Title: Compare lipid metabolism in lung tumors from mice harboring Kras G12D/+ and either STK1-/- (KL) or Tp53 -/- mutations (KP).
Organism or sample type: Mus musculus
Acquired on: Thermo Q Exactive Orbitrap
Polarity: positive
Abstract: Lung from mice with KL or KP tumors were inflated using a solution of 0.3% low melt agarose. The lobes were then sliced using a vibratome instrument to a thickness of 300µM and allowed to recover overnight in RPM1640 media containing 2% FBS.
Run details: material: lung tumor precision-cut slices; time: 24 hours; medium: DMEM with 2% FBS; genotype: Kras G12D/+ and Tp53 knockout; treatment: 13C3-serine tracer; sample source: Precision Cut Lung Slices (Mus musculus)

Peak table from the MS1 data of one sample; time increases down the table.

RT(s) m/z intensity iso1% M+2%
711 1576.132 1.2e6 - -
711 1528.036 9.3e5 - -
712 1504.072 1.1e6 - -
713 1472.107 4.4e6 84 -
713 1461.069 6.5e5 - -
713 1504.035 1.5e6 98 -
713 1480.075 1.0e6 86 -
713 768.814 8.3e5 - -
714 1448.105 5.1e6 105 -
714 772.527 4.4e6 79 -
714 599.489 6.1e5 - -
714 816.590 1.4e6 - -
714 796.524 1.1e6 - -
715 1521.147 1.3e6 - -
715 763.584 9.9e5 - -
715 781.555 4.7e6 - -
715 1530.084 1.5e6 67 -
715 1448.065 9.9e5 - -
715 551.503 5.4e5 - -
716 1480.036 5.2e6 78 55
716 710.512 4.0e6 41 -
716 599.503 3.6e6 46 -
716 1506.086 1.5e6 - -
716 607.566 1.3e6 - -
716 816.573 9.4e5 - -
716 575.503 3.3e6 46 -
716 750.532 2.6e6 - -
716 882.600 2.6e6 - -
716 1432.036 2.4e6 65 52
716 754.574 2.4e6 - -
716 1477.094 2.1e6 - -
716 1473.070 1.3e6 - -
716 1572.098 1.2e6 116 -
716 1464.042 1.0e6 112 -
717 1548.096 4.2e6 - -
717 842.626 3.1e6 53 -
717 767.575 2.7e6 - -
717 762.504 2.6e6 38 -
717 534.532 2.3e6 - -
717 551.559 1.9e6 - -
717 781.621 1.5e6 - -
717 1453.131 9.1e5 - -
717 844.587 8.9e5 - -
717 1551.148 8.7e5 - -
717 603.534 7.6e5 - -
717 925.804 7.5e5 - -
717 771.572 7.4e5 - -
717 729.590 6.3e5 - -
717 728.560 6.1e5 - -
717 648.495 1.7e6 49 -
717 743.606 1.5e6 50 -
717 1507.089 1.5e6 62 -
717 774.543 1.4e6 - -
717 726.533 1.2e6 - -
717 1488.040 1.0e6 84 -
717 1487.087 9.6e5 - -
717 531.462 9.4e5 - -
717 814.555 8.2e5 - -
717 649.519 7.1e5 - -
717 812.519 6.9e5 - -
718 738.505 1.7e6 55 -
718 1640.161 9.1e5 85 58
718 1531.056 7.9e5 - -
718 762.527 6.6e5 - -
718 1463.087 6.2e5 - -
718 840.554 5.2e5 - -
718 1505.133 4.4e6 54 28
718 1549.100 3.6e6 - -
718 768.590 3.5e6 60 -
718 830.567 3.3e6 57 -
718 1528.128 2.9e6 95 -
718 1509.162 2.0e6 103 46
718 833.637 1.3e6 59 -
718 883.603 1.2e6 - -
718 924.801 1.0e6 - -
719 1525.099 4.3e6 66 -
719 1477.138 1.8e6 - -
719 1535.176 1.6e6 101 -
719 755.577 1.4e6 - -
719 1560.181 1.3e6 62 -
719 1204.776 1.1e6 - -
719 523.600 1.1e6 - -
719 1486.084 9.9e5 - -
719 730.574 9.6e5 - -
719 823.989 8.4e5 - -
719 1169.738 7.6e5 - -
719 628.537 6.7e5 - -
719 1556.068 6.6e5 - -
719 521.529 5.6e5 - -
719 550.555 4.5e6 - -
719 1616.160 4.3e6 118 55
719 712.527 2.1e6 40 -
719 700.572 2.1e6 47 -
719 860.607 1.9e6 32 -
719 750.595 1.8e6 - -
719 1187.750 1.7e6 61 40
719 1483.052 1.7e6 56 -
719 1533.159 1.6e6 60 -
719 1506.048 1.6e6 102 -
719 1559.177 8.6e5 - -
719 887.825 7.1e5 - -
719 794.553 6.4e5 - -
719 607.391 6.1e5 - -
720 1530.145 4.7e6 82 -
720 1550.110 4.4e6 66 56
720 1574.110 2.7e6 75 41
720 1554.146 2.5e6 115 48
720 906.790 2.0e6 78 -
720 774.712 1.9e6 57 -
720 836.542 8.7e5 - -
720 812.615 8.6e5 - -
720 904.591 8.5e5 - -
720 839.552 8.5e5 - -
720 778.574 8.4e5 - -
720 886.822 7.8e5 - -
720 927.811 6.6e5 - -
720 951.819 5.5e5 - -
721 815.991 4.0e6 79 -
721 846.753 3.5e6 - -
721 522.597 2.4e6 - -
721 625.518 2.3e6 51 -
721 788.519 2.2e6 35 -
721 804.573 1.2e6 81 -
721 1205.779 8.0e5 - -
721 726.544 7.7e5 - -
721 830.633 7.4e5 - -
721 975.555 7.4e5 - -
721 632.633 5.8e5 - -
721 731.577 5.4e5 - -
721 1532.065 2.2e6 63 59
721 822.745 2.2e6 - -
721 828.999 2.1e6 107 -
721 974.817 1.4e6 77 -
721 812.696 1.0e6 - -
721 897.017 8.5e5 - -
721 601.490 8.4e5 - -
721 880.015 8.0e5 - -
721 806.986 7.9e5 127 -
721 738.661 7.7e5 - -
721 868.641 6.9e5 - -
721 875.709 5.7e5 - -
721 650.512 5.4e5 - -
722 921.773 5.3e6 35 -
722 947.779 4.0e6 - -
722 1265.845 3.9e6 73 40
722 704.522 3.5e6 38 -
722 719.604 3.3e6 48 22
722 897.772 3.1e6 - -
722 1474.123 2.9e6 96 86
722 1777.035 2.5e6 94 -
722 900.800 2.4e6 75 34
722 1508.064 2.3e6 93 55
722 601.519 2.1e6 - -
722 1499.127 1.9e6 - -
722 1462.121 1.7e6 80 -
722 903.810 1.5e6 60 -
722 908.769 1.2e6 45 -
722 890.525 1.2e6 78 -
722 827.779 1.2e6 66 -
722 544.457 1.1e6 - -
722 1512.099 1.1e6 68 -
722 1656.992 8.4e5 - -
722 747.974 6.8e5 - -
722 837.547 6.8e5 - -
722 975.753 6.7e5 - -
722 977.826 6.5e5 - -
722 1780.044 5.8e5 - -
722 559.493 5.4e5 - -
722 890.024 4.0e6 23 -
722 736.527 1.8e6 43 -
722 1291.861 1.8e6 97 56
722 1630.977 1.8e6 85 41
722 861.660 1.6e6 - -
722 780.589 1.5e6 - -
722 697.592 9.3e5 - -
722 910.026 6.8e5 - -
722 1020.800 6.1e5 - -
722 1490.059 6.0e5 - -
722 1411.904 5.9e5 - -
723 632.509 4.4e6 40 14
723 902.029 3.2e6 145 -
723 970.785 2.9e6 85 28
723 657.234 2.5e6 - -
723 734.965 9.2e5 91 -
723 775.546 8.7e5 - -
723 949.725 8.2e5 67 -
723 950.816 7.9e5 - -
723 817.576 7.0e5 - -
723 932.863 6.4e5 - -
723 586.522 6.3e5 - -
723 1433.075 5.3e5 - -
723 859.604 5.2e6 - -
723 994.785 2.8e6 68 -
723 847.756 2.3e6 41 -
723 738.540 1.8e6 46 -
723 873.763 1.7e6 - -
723 974.749 1.5e6 - -
723 1498.125 1.4e6 - -
723 1432.111 1.4e6 80 -
723 1194.818 1.3e6 67 45
723 1779.041 1.3e6 - -
723 740.555 1.1e6 - -
723 948.785 9.6e5 - -
723 1464.134 7.9e5 - -
723 1556.099 7.0e5 - -
723 1485.068 7.0e5 - -
723 814.559 6.2e5 - -
724 1574.154 3.1e6 90 49
724 728.603 2.7e6 - -
724 1434.124 1.6e6 85 -
724 898.776 1.0e6 - -
724 1515.183 9.7e5 - -
724 696.494 7.4e5 - -
724 753.587 5.7e5 - -
724 816.553 1.9e6 59 -
724 1548.138 1.1e6 - -
724 1483.139 7.5e5 - -
725 1335.850 1.9e6 87 -
725 752.557 1.5e6 - -
725 1485.156 8.5e5 - -
725 1465.169 4.1e6 91 43
725 1467.118 4.0e6 - -
725 1480.130 3.9e6 79 -
725 676.528 3.7e6 - -
725 1408.074 2.8e6 78 51
725 1076.031 1.4e6 62 -
725 729.608 1.2e6 - -
725 502.497 1.2e6 - -
726 778.535 2.2e6 45 -
726 1440.099 1.0e6 - -
726 1476.097 3.8e6 85 -
726 739.583 2.7e6 - -
726 1532.102 1.3e6 116 -
727 740.589 3.2e6 27 59
727 1496.047 1.9e6 104 -
727 724.999 1.6e6 - -
727 744.329 1.6e6 - -
727 745.352 7.8e5 - -
728 1466.115 3.6e6 - -
728 1515.097 2.4e6 - -
728 1514.095 1.6e6 - -
728 770.509 1.5e6 - -
728 677.531 1.3e6 - -
728 769.582 4.0e6 - -
728 610.183 1.3e6 50 -
728 607.508 8.3e5 - -
729 1426.084 2.1e6 96 -
729 793.555 1.2e6 - -
729 550.555 7.1e5 - -
729 1532.146 4.1e6 55 -
729 790.537 9.7e5 - -
730 1480.070 1.6e6 75 -
730 1438.120 1.5e6 120 48
730 788.557 1.4e6 - -
730 1506.147 3.8e6 78 47
730 706.518 1.5e6 - -
730 795.599 1.3e6 - -
731 1509.151 1.6e6 - -
732 746.508 5.3e6 47 -
732 1490.095 5.1e6 100 -
732 583.508 4.9e6 49 -
732 730.537 2.6e6 45 -
732 1550.152 1.5e6 101 -
732 658.524 1.1e6 - -
732 502.292 9.8e5 - -
732 794.625 9.7e5 - -
732 609.524 8.5e5 - -
732 804.573 8.1e5 - -
732 1456.075 6.8e5 - -
732 1434.089 3.2e6 73 43
732 1534.159 2.6e6 76 70
732 1467.098 2.0e6 - -
732 1498.061 1.8e6 102 -
732 1416.042 1.5e6 87 -
732 721.557 1.1e6 - -
732 1511.162 1.1e6 - -
733 994.785 1.5e6 78 -
733 1506.090 1.0e6 - -
733 1424.048 4.8e6 99 54
733 1492.106 4.4e6 79 -
733 1508.103 3.4e6 92 -
733 822.745 9.3e5 - -
734 571.578 5.1e6 59 -
734 1466.150 8.5e5 129 -
734 1427.064 2.1e6 82 -
734 1512.172 1.2e6 - -
734 717.526 1.1e6 - -
735 771.598 5.1e6 12 -
735 1534.119 2.7e6 99 -
735 1578.182 2.6e6 109 -
735 564.534 2.3e6 43 -
735 822.600 2.1e6 58 -
735 770.868 8.8e5 - -
735 1462.111 5.0e6 51 25
735 1443.061 3.4e6 - -
736 1552.167 5.1e6 94 -
736 780.553 9.4e5 - -
736 1453.075 4.3e6 49 25
736 546.524 2.1e6 44 -
736 793.570 9.3e5 - -
737 585.524 4.2e6 37 -
737 1442.058 4.0e6 - -
737 577.519 3.0e6 59 -
737 1468.074 2.0e6 85 -
737 778.564 1.7e6 - -
737 1418.053 1.0e6 - -
737 609.524 1.0e6 - -
737 765.523 7.3e5 - -
737 1444.071 4.5e6 97 -
737 1536.134 3.3e6 - -
737 1436.068 1.6e6 61 45
737 798.540 1.1e6 - -
737 698.595 1.0e6 - -
737 948.785 7.6e5 - -
738 1500.078 1.6e6 93 -
738 522.524 7.6e5 - -
738 815.554 7.0e5 - -
738 599.503 5.6e5 - -
738 772.523 2.0e6 - -
738 556.493 1.2e6 - -
738 800.606 7.2e5 - -
739 521.456 1.4e6 - -
739 708.544 7.4e5 - -
739 789.679 6.2e5 - -
739 1508.162 3.8e6 92 43
739 730.574 3.6e6 44 -
739 1503.097 1.0e6 - -
739 829.786 1.0e6 - -
739 1558.178 8.8e5 - -
739 728.603 8.7e5 - -
739 575.503 5.7e5 - -
740 824.769 2.7e6 - -
740 903.810 2.2e6 - -
740 688.527 2.0e6 43 -
740 901.804 1.8e6 44 -
740 1563.206 1.3e6 107 64
740 697.591 1.2e6 - -
740 1482.146 1.2e6 - -
740 1132.770 1.1e6 - -
740 773.528 1.0e6 - -
740 1473.103 5.9e5 - -
740 780.634 5.9e5 - -
740 1594.178 5.5e6 108 -
740 827.779 5.0e6 - -
740 1513.137 3.5e6 40 -
740 1561.140 1.7e6 - -
740 1628.200 1.2e6 113 63
740 1587.154 1.2e6 - -
740 788.675 8.9e5 - -
740 815.664 7.7e5 - -
740 788.543 7.3e5 - -
740 1499.120 6.6e5 - -
740 1538.196 5.9e5 - -
740 522.459 5.3e5 - -
741 798.600 3.8e6 57 -
741 690.543 1.3e6 - -
741 813.546 1.0e6 - -
741 841.578 5.7e5 - -
741 1568.161 2.8e6 112 -
741 797.634 2.1e6 36 -
741 1604.198 1.9e6 - -
741 1516.073 1.5e6 94 -
741 740.549 1.2e6 - -
741 611.540 1.0e6 60 -
741 1669.196 1.0e6 - -
741 1558.121 9.3e5 120 -
741 894.754 9.2e5 - -
741 1472.099 8.5e5 - -
742 732.590 5.1e6 45 -
742 828.782 3.0e6 - -
742 900.801 2.4e6 - -
742 630.508 2.2e6 30 -
742 1580.199 2.2e6 106 51
742 1544.102 2.2e6 73 -
742 1560.136 2.1e6 - -
742 856.581 1.9e6 45 -
742 1562.149 1.8e6 82 -
742 800.558 1.7e6 61 -
742 1504.126 1.3e6 84 -
742 1537.192 1.2e6 - -
742 1586.153 1.0e6 - -
742 777.619 9.7e5 - -
742 1542.090 9.4e5 94 -
742 910.631 8.8e5 - -
742 680.525 7.4e5 - -
743 1552.126 2.7e6 88 -
743 814.534 2.4e6 36 -
743 651.534 2.3e6 47 -
743 804.591 1.9e6 59 -
743 802.625 1.6e6 - -
743 1584.098 1.3e6 100 84
743 1311.851 1.3e6 - -
743 1526.111 1.0e6 112 -
743 907.793 9.8e5 - -
743 898.776 9.4e5 - -
743 1589.219 8.9e5 91 -
743 1522.115 7.0e5 - -
743 1644.193 3.4e6 129 87
743 552.534 1.7e6 - -
743 1626.145 1.1e6 95 64
